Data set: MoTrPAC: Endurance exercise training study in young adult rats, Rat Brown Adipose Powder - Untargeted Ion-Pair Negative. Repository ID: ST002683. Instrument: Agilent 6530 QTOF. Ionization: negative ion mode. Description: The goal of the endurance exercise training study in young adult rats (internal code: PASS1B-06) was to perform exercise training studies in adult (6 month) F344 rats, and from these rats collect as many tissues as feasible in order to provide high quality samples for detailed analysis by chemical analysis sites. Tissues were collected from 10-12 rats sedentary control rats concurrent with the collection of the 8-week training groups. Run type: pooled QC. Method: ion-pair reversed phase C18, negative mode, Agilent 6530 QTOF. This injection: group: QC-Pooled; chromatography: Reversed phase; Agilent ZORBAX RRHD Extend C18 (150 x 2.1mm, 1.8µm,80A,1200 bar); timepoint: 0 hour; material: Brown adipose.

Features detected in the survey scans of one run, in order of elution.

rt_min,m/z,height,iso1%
9.35,689.050,3.6e3,-
9.35,497.021,3.4e3,-
9.37,744.107,7.4e3,-
9.37,622.068,5.6e3,27
9.37,809.100,4.9e3,37
9.37,458.103,4.2e3,-
9.37,422.037,3.2e3,-
9.37,403.048,3.2e3,-
9.37,911.131,3.2e3,56
9.39,587.030,9.8e3,16
9.39,839.093,8.6e3,28
9.39,133.014,6.9e3,-
9.39,767.142,2.8e3,-
9.39,842.170,2.2e3,-
9.39,391.051,2.1e3,-
9.40,1194.109,8.1e3,35
9.40,289.018,5.8e3,-
9.40,705.999,3.9e3,-
9.40,785.100,2.7e3,-
9.40,861.077,2.6e3,-
9.42,678.096,1.0e4,36
9.42,691.051,6.9e3,-
9.42,707.015,4.7e3,24
9.42,798.014,3.2e3,-
9.42,745.109,2.7e3,-
9.42,704.044,2.3e3,-
9.42,953.133,2.2e3,-
9.44,923.116,2.4e3,-
9.44,681.075,2.1e3,-
9.45,1015.096,6.8e3,33
9.45,769.143,5.3e3,-
9.45,224.024,5.2e3,-
9.45,720.115,3.7e3,43
9.45,843.106,3.6e3,38
9.45,535.037,3.4e3,-
9.45,1037.082,2.8e3,-
9.45,853.090,2.8e3,-
9.45,748.121,2.6e3,40
9.45,766.089,2.2e3,-
9.45,710.057,2.2e3,-
